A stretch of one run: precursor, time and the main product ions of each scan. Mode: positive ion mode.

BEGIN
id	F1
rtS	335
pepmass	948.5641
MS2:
[184.0735,10.5]
[753.5283,3.5]
[754.5314,100.0]
[786.1716,7.1]
[888.4685,2.2]
[948.5638,28.1]
END

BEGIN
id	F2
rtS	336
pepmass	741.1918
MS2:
[147.0665,6.0]
[149.0495,10.5]
[184.0706,14.4]
[207.0350,7.2]
[221.0837,10.0]
[281.0523,93.6]
[299.0630,17.8]
[324.9760,9.7]
[326.9572,7.5]
[341.0158,34.8]
[355.0690,16.6]
[355.0855,10.8]
[359.0324,14.3]
[415.0359,32.5]
[429.0893,58.8]
[503.1099,100.0]
[730.5227,9.7]
[741.1974,76.4]
END

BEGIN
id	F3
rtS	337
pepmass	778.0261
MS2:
[281.0515,46.8]
[341.0184,38.7]
[342.0189,26.0]
[343.0162,24.9]
[355.0702,100.0]
[356.0705,68.9]
[357.0679,66.3]
[371.1015,84.1]
[372.1019,57.4]
[373.0985,65.2]
[429.0880,36.8]
[430.0887,32.3]
[431.0868,45.3]
[445.1179,38.7]
[446.1194,34.8]
[447.1174,48.4]
[505.1054,34.6]
[743.1922,60.6]
END

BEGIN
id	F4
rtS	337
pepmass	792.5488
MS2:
[125.0015,0.6]
[184.0729,19.2]
[310.3202,0.7]
[357.0714,0.9]
[358.0791,0.6]
[383.2612,0.7]
[431.2155,1.8]
[490.2871,1.2]
[733.4762,0.6]
[774.5330,4.0]
[774.5743,1.0]
[782.1766,1.0]
[782.4956,0.8]
[792.5496,100.0]
END

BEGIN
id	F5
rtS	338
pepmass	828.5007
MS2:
[69.0469,11.5]
[184.0729,23.3]
[185.0772,3.1]
[600.3020,3.4]
[645.4892,3.1]
[768.4701,3.1]
[769.4684,5.0]
[770.5085,3.7]
[809.5781,5.0]
[810.5935,100.0]
END

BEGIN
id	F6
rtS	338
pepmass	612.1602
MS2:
[207.0337,11.0]
[223.0635,30.9]
[225.0423,5.3]
[265.0204,2.5]
[266.9985,8.8]
[281.0511,69.2]
[297.0832,41.0]
[299.0623,20.5]
[355.0693,95.9]
[371.1013,21.4]
[373.0789,6.6]
[474.9986,2.0]
[505.0798,2.8]
[595.1377,34.2]
[612.1593,100.0]
END

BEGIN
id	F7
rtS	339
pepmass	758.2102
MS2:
[86.0968,2.1]
[125.0005,3.2]
[184.0733,100.0]
[185.0763,16.4]
[678.4887,2.2]
[737.5554,5.0]
[755.0906,2.5]
[755.1222,2.6]
[758.2168,15.1]
END

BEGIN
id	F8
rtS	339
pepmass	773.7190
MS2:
[184.0735,33.6]
[715.5696,100.0]
[752.5214,3.7]
END

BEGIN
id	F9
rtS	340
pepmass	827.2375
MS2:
[69.0466,10.5]
[184.0739,55.2]
[626.9891,3.1]
[643.4623,17.2]
[644.4714,7.3]
[767.4965,4.6]
[768.4799,8.2]
[768.5452,4.9]
[778.5358,7.3]
[780.5646,5.1]
[781.5596,6.9]
[781.5861,3.2]
[782.5670,3.3]
[802.5230,4.8]
[806.5337,3.2]
[808.5823,100.0]
[809.5831,46.3]
[827.2363,80.8]
END

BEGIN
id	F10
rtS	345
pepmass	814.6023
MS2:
[184.0735,12.7]
[756.5485,100.0]
[814.5989,17.4]
END

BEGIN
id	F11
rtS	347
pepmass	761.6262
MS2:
[184.0734,29.2]
[703.5709,100.0]
[761.6161,13.5]
END

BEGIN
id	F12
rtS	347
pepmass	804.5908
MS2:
[184.0736,37.0]
[203.1439,2.3]
[204.1451,2.5]
[219.1748,95.2]
[220.1779,100.0]
[221.1810,42.4]
[222.1845,7.4]
[620.4668,3.3]
[621.4741,9.7]
[731.4720,4.8]
[744.4614,2.2]
[745.4648,10.4]
[786.5302,3.4]
[787.5269,39.5]
[801.9606,3.1]
END

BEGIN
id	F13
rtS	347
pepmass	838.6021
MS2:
[184.0734,13.1]
[780.5483,100.0]
[838.6027,13.5]
END

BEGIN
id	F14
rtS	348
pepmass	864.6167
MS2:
[184.0731,11.8]
[806.5654,100.0]
[864.6152,18.6]
END

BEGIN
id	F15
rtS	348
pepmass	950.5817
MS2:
[184.0729,10.2]
[756.5494,100.0]
[950.5753,27.7]
END

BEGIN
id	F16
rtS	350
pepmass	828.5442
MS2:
[146.9821,0.7]
[184.0735,1.1]
[623.5028,1.4]
[645.4788,17.6]
[769.4729,15.4]
[770.5551,2.4]
[810.5837,1.1]
[828.5463,100.0]
END

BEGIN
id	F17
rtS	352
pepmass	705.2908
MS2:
[86.0981,2.4]
[125.0004,4.4]
[184.0741,100.0]
[185.0768,20.4]
[186.0779,2.8]
[686.5619,2.5]
END

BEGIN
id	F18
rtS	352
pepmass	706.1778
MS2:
[125.0003,4.1]
[184.0738,100.0]
[185.0767,29.1]
[186.0780,13.4]
[687.5680,2.9]
END

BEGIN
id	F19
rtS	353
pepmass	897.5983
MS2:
[184.0738,19.7]
[703.5710,100.0]
[897.5988,17.7]
END

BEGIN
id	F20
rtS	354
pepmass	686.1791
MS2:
[73.0485,2.6]
[184.0734,4.0]
[207.0342,2.7]
[223.0639,9.6]
[267.0022,11.0]
[281.0527,17.7]
[285.0086,2.5]
[297.0851,6.6]
[299.0698,3.9]
[341.0177,11.2]
[355.0694,100.0]
[371.0995,82.1]
[373.0786,5.7]
[429.0859,18.8]
[445.1208,6.6]
[668.5343,5.6]
[669.1605,3.5]
[686.1793,97.5]
END

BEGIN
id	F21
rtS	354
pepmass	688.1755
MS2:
[223.0627,5.6]
[268.9936,7.6]
[281.0487,12.4]
[283.0484,8.2]
[341.0169,7.7]
[343.0173,6.5]
[355.0681,35.3]
[356.0718,26.0]
[357.0677,40.4]
[371.0994,23.0]
[371.1226,6.1]
[372.0999,18.8]
[373.0962,34.6]
[429.0870,8.6]
[431.0841,6.7]
[447.1153,9.9]
[669.5434,12.7]
[688.1774,100.0]
END

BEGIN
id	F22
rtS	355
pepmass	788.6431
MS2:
[184.0739,96.1]
[502.3276,4.0]
[599.4999,9.4]
[605.5078,6.0]
[647.4992,100.0]
[728.5167,11.4]
[729.5004,5.9]
[730.5334,6.9]
[730.5819,5.4]
[770.6096,5.3]
[776.5676,8.5]
[777.5811,6.1]
[782.5661,13.7]
[783.5697,5.6]
END

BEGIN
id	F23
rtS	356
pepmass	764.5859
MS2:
[184.0743,22.4]
[623.5038,2.4]
[706.5362,100.0]
END

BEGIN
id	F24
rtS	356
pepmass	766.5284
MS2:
[146.9819,1.4]
[184.0737,3.0]
[561.4857,2.4]
[577.5166,1.5]
[583.4685,10.5]
[622.4875,0.6]
[625.5232,0.6]
[666.4734,0.7]
[703.5785,1.0]
[707.4571,15.9]
[707.5410,1.8]
[708.5419,8.7]
[725.5533,1.7]
[726.5606,1.2]
[728.5209,1.5]
[749.5343,0.8]
[757.5459,0.8]
[766.5322,100.0]
END

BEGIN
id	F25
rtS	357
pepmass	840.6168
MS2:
[184.0738,11.5]
[782.5649,100.0]
[840.6182,17.2]
END

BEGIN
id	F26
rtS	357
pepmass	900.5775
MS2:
[184.0739,13.0]
[264.2685,2.2]
[520.4989,2.6]
[706.5375,100.0]
[880.5212,2.1]
[880.5492,2.8]
END

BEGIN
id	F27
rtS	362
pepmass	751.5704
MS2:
[528.5095,0.7]
[568.5024,19.7]
[692.4947,30.2]
[751.5675,100.0]
END

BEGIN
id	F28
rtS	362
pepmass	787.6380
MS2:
[184.0731,23.4]
[727.5726,2.6]
[729.5859,100.0]
[752.2234,6.3]
END

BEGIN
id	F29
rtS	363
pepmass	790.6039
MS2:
[184.0733,13.9]
[369.3488,3.4]
[732.5481,100.0]
[790.5983,20.6]
END

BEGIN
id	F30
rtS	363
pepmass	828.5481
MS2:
[146.9814,0.7]
[184.0734,0.9]
[623.4994,1.9]
[645.4803,16.8]
[769.4726,20.3]
[770.5598,4.6]
[825.8843,0.7]
[828.5450,100.0]
END

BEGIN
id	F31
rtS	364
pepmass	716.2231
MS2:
[147.0667,2.7]
[159.1202,2.8]
[184.0735,28.1]
[223.0625,4.4]
[237.0779,5.6]
[266.9965,16.7]
[281.0514,12.2]
[299.0635,3.8]
[341.0208,31.4]
[355.0723,47.3]
[359.0304,5.5]
[371.1046,35.8]
[429.0896,49.3]
[445.1221,21.2]
[574.4780,5.2]
[667.1864,3.8]
[681.1789,15.2]
[716.2311,100.0]
END

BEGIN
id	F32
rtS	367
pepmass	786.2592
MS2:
[184.0740,15.5]
[185.0757,6.1]
[186.0790,4.7]
[281.0501,6.3]
[355.0670,16.9]
[415.0355,4.1]
[603.4731,3.1]
[727.4678,21.4]
[735.2006,9.4]
[742.5520,3.9]
[751.2273,74.2]
[753.2136,3.5]
[758.6036,3.5]
[764.5508,3.5]
[765.5854,3.5]
[769.2148,4.7]
[769.2496,16.6]
[786.2674,100.0]
END

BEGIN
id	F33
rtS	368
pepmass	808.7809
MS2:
[86.0987,2.4]
[125.0009,5.2]
[184.0741,100.0]
[185.0772,37.8]
[186.0786,15.1]
[805.9791,13.1]
END

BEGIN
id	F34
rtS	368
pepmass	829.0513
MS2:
[146.9825,4.2]
[184.0738,7.3]
[623.5021,11.6]
[645.4832,100.0]
[646.4897,8.4]
[769.4738,86.4]
[770.4755,9.4]
[770.5637,32.7]
[808.5782,2.9]
[829.0486,5.2]
END

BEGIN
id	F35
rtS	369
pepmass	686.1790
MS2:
[207.0324,3.8]
[223.0636,11.6]
[225.0416,2.2]
[266.9989,12.6]
[281.0508,22.5]
[285.0100,3.5]
[297.0817,9.2]
[299.0615,3.8]
[341.0177,3.7]
[355.0698,100.0]
[371.1012,77.7]
[373.0804,5.8]
[429.0871,10.8]
[669.1544,3.7]
[686.1799,60.0]
END

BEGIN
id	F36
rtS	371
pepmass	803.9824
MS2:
[125.0003,2.7]
[184.0740,84.4]
[185.0762,8.5]
[621.4808,11.0]
[745.4694,9.9]
[758.5641,65.5]
[782.5683,100.0]
[783.5698,86.5]
[784.5682,16.8]
END

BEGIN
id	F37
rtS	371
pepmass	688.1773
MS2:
[207.0313,6.0]
[223.0660,17.1]
[224.0659,7.1]
[225.0623,7.8]
[266.9977,6.9]
[281.0504,19.9]
[282.0571,10.6]
[283.0471,11.6]
[297.0821,10.1]
[299.0824,7.4]
[355.0691,46.2]
[356.0707,26.3]
[357.0706,48.7]
[371.1021,19.2]
[372.1024,14.4]
[373.0972,31.4]
[431.0836,14.1]
[688.1759,100.0]
END

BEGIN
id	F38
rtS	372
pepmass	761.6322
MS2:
[124.9998,2.8]
[184.0733,100.0]
[185.0761,44.3]
[186.0774,31.5]
[187.0797,4.3]
[759.1345,5.1]
END

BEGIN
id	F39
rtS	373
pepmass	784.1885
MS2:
[86.0979,2.5]
[125.0002,5.5]
[184.0730,100.0]
[185.0762,24.4]
[186.0775,2.1]
[781.0497,3.2]
END

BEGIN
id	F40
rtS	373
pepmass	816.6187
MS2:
[184.0729,14.1]
[758.5641,100.0]
[816.6157,14.9]
END

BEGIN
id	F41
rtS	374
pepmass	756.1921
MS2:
[86.0957,3.3]
[124.9998,4.7]
[184.0730,100.0]
[185.0825,6.3]
[756.1954,3.3]
END

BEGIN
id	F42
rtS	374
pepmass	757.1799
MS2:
[184.0714,100.0]
[185.0739,17.7]
[186.0790,6.2]
[754.5430,10.0]
[754.5954,7.5]
END

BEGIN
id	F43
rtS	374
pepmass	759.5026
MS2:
[86.0983,4.4]
[125.0004,10.1]
[184.0730,100.0]
[184.8494,2.8]
[184.9621,6.6]
[185.0755,32.8]
[496.3365,3.1]
[497.3410,3.5]
[576.5023,2.2]
[757.1323,15.9]
END

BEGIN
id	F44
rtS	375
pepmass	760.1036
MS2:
[86.0977,3.7]
[125.0002,9.4]
[184.0727,100.0]
[185.0755,35.7]
[757.1274,5.7]
END

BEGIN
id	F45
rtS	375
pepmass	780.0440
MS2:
[184.0724,55.7]
[185.0759,5.8]
[575.4979,2.3]
[597.4831,5.1]
[721.4673,4.7]
[721.4930,2.1]
[758.5586,100.0]
[759.5646,95.7]
[760.5726,34.3]
END

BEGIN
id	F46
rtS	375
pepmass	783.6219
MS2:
[86.0978,2.5]
[125.0000,5.4]
[184.0730,100.0]
[185.0759,36.4]
[497.3395,2.0]
[781.0488,11.5]
END

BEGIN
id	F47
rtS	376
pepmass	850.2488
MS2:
[221.0836,3.4]
[223.0630,9.9]
[266.9978,9.2]
[281.0503,23.5]
[297.0812,10.0]
[299.0601,4.4]
[341.0162,26.7]
[355.0685,100.0]
[359.0266,5.1]
[371.0996,77.1]
[415.0341,5.4]
[429.0868,43.0]
[445.1177,49.7]
[503.1046,15.3]
[519.1366,9.1]
[577.1213,8.2]
[815.2075,35.1]
[850.2427,93.6]
END

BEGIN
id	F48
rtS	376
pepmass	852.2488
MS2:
[281.0502,12.5]
[341.0163,11.4]
[343.0134,8.6]
[355.0684,47.0]
[356.0689,26.3]
[357.0665,36.2]
[371.0987,34.4]
[372.0999,19.6]
[373.0978,27.9]
[429.0861,15.3]
[430.0864,8.4]
[431.0848,17.6]
[445.1168,17.8]
[446.1178,11.9]
[447.1154,20.9]
[505.1015,7.6]
[817.2057,35.4]
[852.2421,100.0]
END

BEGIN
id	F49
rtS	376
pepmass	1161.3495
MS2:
[184.0715,10.0]
[758.5614,65.8]
[759.5688,13.1]
[760.5904,3.2]
[780.5481,21.4]
[781.5470,15.6]
[782.5626,100.0]
[783.5673,12.7]
[784.5817,3.7]
[804.5515,6.4]
[805.5459,7.2]
[806.5558,7.1]
[1161.3337,17.1]
END

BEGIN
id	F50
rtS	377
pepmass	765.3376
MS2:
[623.5007,39.0]
[624.5028,100.0]
END

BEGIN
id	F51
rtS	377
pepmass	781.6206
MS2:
[146.9820,10.6]
[184.0734,82.9]
[575.4982,4.5]
[576.5019,20.9]
[597.4817,17.5]
[598.4850,71.1]
[721.4755,12.5]
[722.4759,100.0]
[745.4685,3.9]
[758.5632,32.2]
[759.5684,26.3]
[760.5682,17.9]
[761.5764,8.0]
END

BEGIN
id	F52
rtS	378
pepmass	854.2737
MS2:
[343.0166,19.0]
[355.0696,48.5]
[356.0702,43.5]
[357.0671,100.0]
[358.0666,33.4]
[359.0653,29.6]
[371.0992,36.3]
[372.1027,33.9]
[373.0988,70.1]
[374.0988,30.7]
[375.0981,21.2]
[431.0856,36.8]
[432.0868,16.8]
[446.1195,17.1]
[447.1193,46.3]
[448.1156,20.0]
[449.1152,22.3]
[819.2089,81.7]
END

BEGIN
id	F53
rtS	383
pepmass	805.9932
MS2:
[184.0734,54.6]
[185.0765,5.0]
[747.4877,2.3]
[747.5678,17.9]
[784.5814,93.4]
[785.5836,100.0]
[786.5906,12.2]
END

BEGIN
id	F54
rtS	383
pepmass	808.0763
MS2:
[125.0014,2.8]
[146.9827,3.6]
[184.0736,100.0]
[602.5168,5.8]
[623.4992,6.2]
[624.5010,26.2]
[647.4954,2.7]
[747.4877,6.1]
[748.4905,28.2]
[771.4879,2.7]
[784.5745,14.4]
[785.5828,11.6]
[790.5575,3.9]
[805.9835,2.4]
[806.5634,20.7]
[808.0718,4.1]
END

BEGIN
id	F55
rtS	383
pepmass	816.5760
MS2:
[184.0737,18.7]
[758.5619,100.0]
[808.5719,3.4]
[816.5862,50.5]
END

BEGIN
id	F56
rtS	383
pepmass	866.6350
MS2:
[184.0739,11.2]
[808.5820,100.0]
[866.6304,16.8]
END

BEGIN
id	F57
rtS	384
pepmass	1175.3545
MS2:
[184.0740,11.7]
[746.5686,22.3]
[747.5679,18.1]
[748.5760,5.5]
[758.5668,20.6]
[759.5681,6.1]
[780.5457,3.3]
[781.5337,3.8]
[781.5667,2.8]
[782.5538,6.0]
[782.5829,3.7]
[784.5776,100.0]
[785.5826,45.3]
[786.5852,13.3]
[806.5620,9.6]
[807.5648,7.8]
[808.5753,25.3]
[1175.3418,10.1]
END

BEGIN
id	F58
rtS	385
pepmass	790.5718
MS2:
[184.0731,21.6]
[550.3232,0.9]
[649.5150,16.1]
[790.5684,100.0]
END

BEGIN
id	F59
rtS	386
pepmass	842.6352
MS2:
[184.0734,11.9]
[784.5789,100.0]
[842.6307,13.2]
END

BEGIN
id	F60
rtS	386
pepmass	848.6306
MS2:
[184.0723,36.7]
[185.0741,2.3]
[528.3463,2.3]
[665.4448,6.1]
[665.4830,4.3]
[784.5763,19.9]
[784.5963,4.6]
[790.5723,100.0]
[790.6255,3.3]
[806.5732,5.7]
[807.5546,2.9]
[845.8647,3.9]
END

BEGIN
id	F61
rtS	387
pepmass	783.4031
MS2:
[125.0013,3.2]
[184.0733,100.0]
[185.0775,8.4]
[721.4810,2.0]
[758.5646,10.4]
[759.5726,11.6]
[780.5463,10.6]
[781.0480,2.3]
[781.5535,11.2]
END

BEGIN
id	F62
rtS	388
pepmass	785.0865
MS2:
[86.0984,3.7]
[125.0004,7.9]
[184.0734,100.0]
[185.0757,2.9]
[782.0620,5.7]
END

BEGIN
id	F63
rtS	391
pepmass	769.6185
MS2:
[184.0729,6.5]
[579.5309,12.4]
[580.5342,100.0]
[752.5463,7.1]
END

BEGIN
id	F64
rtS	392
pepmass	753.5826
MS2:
[184.0736,0.9]
[570.5178,21.8]
[581.5394,1.5]
[694.5098,35.1]
[734.5660,1.0]
[742.5699,1.3]
[753.5845,100.0]
END

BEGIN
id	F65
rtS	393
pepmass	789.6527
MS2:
[184.0732,23.6]
[606.4883,3.0]
[730.4808,17.4]
[731.6014,100.0]
[772.5847,2.9]
[789.6531,10.2]
END

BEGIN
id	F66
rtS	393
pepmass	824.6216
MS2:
[184.0734,20.1]
[766.5693,100.0]
END

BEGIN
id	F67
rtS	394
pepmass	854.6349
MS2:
[184.0736,11.4]
[796.5803,100.0]
[854.6278,23.2]
END

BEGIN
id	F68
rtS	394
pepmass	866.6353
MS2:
[184.0736,10.8]
[808.5767,100.0]
[866.6330,15.9]
END

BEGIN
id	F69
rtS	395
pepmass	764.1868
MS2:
[125.0008,7.0]
[184.0730,100.0]
[185.0761,27.8]
[186.0774,20.7]
[355.0682,4.9]
[375.1009,4.9]
[447.1274,5.3]
[579.5308,89.7]
[705.4782,19.3]
[742.5700,48.7]
[743.5829,5.7]
[744.5762,8.5]
[745.5902,5.6]
[754.5912,5.2]
[757.5466,6.7]
[758.5577,5.8]
[760.5804,34.0]
[761.5856,6.3]
END

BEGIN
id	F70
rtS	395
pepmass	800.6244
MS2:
[184.0731,29.6]
[185.0770,2.4]
[742.5699,100.0]
[768.5830,4.2]
[772.5748,4.3]
[773.5822,4.0]
[790.5643,2.8]
END

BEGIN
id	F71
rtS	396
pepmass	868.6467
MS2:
[184.0735,11.6]
[810.5950,100.0]
[868.6470,15.6]
END

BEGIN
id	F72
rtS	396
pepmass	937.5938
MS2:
[184.0713,13.3]
[680.1920,2.4]
[742.5869,10.7]
[743.5693,100.0]
[743.5986,15.3]
[744.6002,2.5]
[810.6020,2.6]
[817.4849,4.3]
[877.5303,2.7]
[902.2627,31.6]
[937.6007,22.1]
END

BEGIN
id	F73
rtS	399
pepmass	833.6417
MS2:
[146.9809,1.2]
[184.0733,32.6]
[628.5336,4.0]
[649.5103,3.9]
[650.5167,22.4]
[760.5806,9.5]
[761.5969,1.3]
[773.5007,3.4]
[774.5088,29.1]
[798.2593,1.5]
[830.8965,1.1]
[833.6456,100.0]
END

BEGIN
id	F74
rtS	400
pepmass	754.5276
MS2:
[184.0725,2.6]
[327.2867,7.6]
[579.5312,4.3]
[580.5345,3.8]
[581.5408,12.9]
[613.5184,100.0]
END

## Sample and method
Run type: pooled QC
Method: positive ion mode
Title: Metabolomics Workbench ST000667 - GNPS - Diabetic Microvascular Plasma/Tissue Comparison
